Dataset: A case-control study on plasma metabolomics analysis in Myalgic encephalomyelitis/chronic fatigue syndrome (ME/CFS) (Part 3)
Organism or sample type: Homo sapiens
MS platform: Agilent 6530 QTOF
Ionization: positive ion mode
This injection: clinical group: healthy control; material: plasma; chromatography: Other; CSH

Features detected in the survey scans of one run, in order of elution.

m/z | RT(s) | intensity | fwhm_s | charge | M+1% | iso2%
255.233 | 92 | 4.7e3 | 18 | - | - | -
253.239 | 93 | 4.2e3 | 2 | - | - | -
283.263 | 93 | 3.4e3 | 3 | - | - | -
502.349 | 93 | 3.0e3 | 3 | - | - | -
133.140 | 93 | 2.7e3 | 3 | - | - | -
242.123 | 93 | 4.4e3 | 4 | - | - | -
228.106 | 93 | 4.3e3 | 6 | - | - | -
218.125 | 94 | 2.6e3 | 5 | - | - | -
219.205 | 94 | 2.4e3 | 4 | - | - | -
250.987 | 94 | 5.8e3 | 6 | - | - | -
214.091 | 94 | 4.1e3 | 25 | - | - | -
403.232 | 94 | 4.0e3 | 2 | - | - | -
898.611 | 94 | 3.3e3 | 3 | 1 | 60 | -
214.088 | 95 | 3.3e3 | 7 | - | - | -
854.580 | 95 | 6.0e3 | 4 | 1 | 43 | -
123.082 | 95 | 2.6e3 | 7 | - | - | -
810.557 | 96 | 1.0e4 | 4 | 1 | 47 | 13
504.344 | 96 | 3.4e3 | 4 | - | - | -
350.293 | 96 | 7.0e3 | 8 | - | - | -
272.259 | 96 | 3.7e3 | 5 | - | - | -
228.208 | 96 | 3.3e3 | 7 | - | - | -
157.109 | 96 | 2.5e3 | 9 | - | - | -
166.099 | 97 | 7.0e3 | 44 | - | - | -
255.230 | 97 | 3.7e3 | 4 | - | - | -
272.264 | 97 | 3.5e3 | 4 | - | - | -
562.949 | 97 | 3.0e3 | 37 | - | - | -
167.016 | 97 | 2.9e3 | 8 | - | - | -
338.093 | 97 | 2.8e3 | 7 | - | - | -
360.255 | 97 | 5.8e3 | 4 | - | - | -
125.096 | 98 | 6.6e3 | 3 | - | - | -
253.236 | 98 | 4.3e3 | 2 | - | - | -
276.201 | 98 | 3.3e3 | 7 | - | - | -
270.020 | 98 | 2.4e3 | 8 | - | - | -
332.329 | 98 | 1.0e4 | 3 | - | - | -
241.220 | 98 | 5.4e3 | 14 | - | - | -
224.131 | 98 | 2.7e3 | 5 | - | - | -
367.267 | 98 | 2.7e3 | 10 | - | - | -
613.240 | 98 | 2.4e3 | 3 | - | - | -
240.228 | 99 | 2.7e3 | 3 | - | - | -
628.315 | 99 | 2.4e3 | 4 | - | - | -
